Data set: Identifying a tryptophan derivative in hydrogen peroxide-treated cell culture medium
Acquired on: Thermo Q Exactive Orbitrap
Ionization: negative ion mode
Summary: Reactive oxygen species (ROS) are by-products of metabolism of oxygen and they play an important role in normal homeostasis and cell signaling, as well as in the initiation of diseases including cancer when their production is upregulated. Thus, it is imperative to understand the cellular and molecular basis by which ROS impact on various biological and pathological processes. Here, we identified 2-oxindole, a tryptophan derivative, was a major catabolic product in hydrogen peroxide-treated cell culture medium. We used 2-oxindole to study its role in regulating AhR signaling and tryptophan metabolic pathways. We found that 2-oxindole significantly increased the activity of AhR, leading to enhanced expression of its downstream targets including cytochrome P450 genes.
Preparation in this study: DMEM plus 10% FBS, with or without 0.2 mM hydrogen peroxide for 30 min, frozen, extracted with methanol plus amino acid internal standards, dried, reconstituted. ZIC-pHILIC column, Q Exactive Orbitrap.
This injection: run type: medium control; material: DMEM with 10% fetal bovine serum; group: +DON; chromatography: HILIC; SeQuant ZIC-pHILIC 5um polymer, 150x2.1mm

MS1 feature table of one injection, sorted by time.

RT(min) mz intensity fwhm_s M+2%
1.90 122.0713 1.2e5 105 -
1.90 159.0303 1.1e5 161 -
1.90 134.0543 1.1e5 174 -
1.90 224.0938 1.1e5 33 -
1.90 251.1049 1.0e5 99 -
1.90 266.1160 9.5e4 29 -
1.90 115.0291 8.9e4 26 -
1.90 176.0934 8.8e4 47 -
1.90 95.0604 8.6e4 183 -
1.90 264.1003 8.2e4 46 -
1.90 240.0888 8.2e4 53 -
1.90 232.0837 8.1e4 30 -
1.90 172.0508 7.8e4 17 -
1.90 238.0844 7.7e4 32 -
1.90 249.0892 7.5e4 24 -
1.90 226.1095 7.4e4 57 -
1.90 253.0842 6.9e4 21 -
1.90 241.1204 6.3e4 52 -
1.90 170.0715 5.8e4 26 -
1.90 246.0994 5.7e4 91 -
1.90 199.0983 5.7e4 42 -
1.90 228.0999 5.6e4 15 -
1.90 265.1207 5.2e4 29 -
1.90 205.1089 5.1e4 42 -
1.90 294.1110 5.1e4 13 -
1.90 296.1267 4.8e4 29 -
1.90 284.1266 4.6e4 20 -
1.90 244.0838 4.5e4 25 -
1.90 263.1051 4.5e4 24 -
1.90 163.0809 4.3e4 50 -
1.90 206.1042 4.1e4 30 -
1.90 281.1157 4.0e4 102 -
1.90 276.9316 3.9e4 106 -
1.90 256.1203 3.8e4 20 -
1.90 261.1105 3.8e4 28 -
1.90 295.1062 3.7e4 10 -
1.90 276.1004 3.5e4 22 -
1.90 224.0686 3.5e4 46 -
1.90 231.0884 3.3e4 21 -
1.90 149.0347 3.3e4 130 -
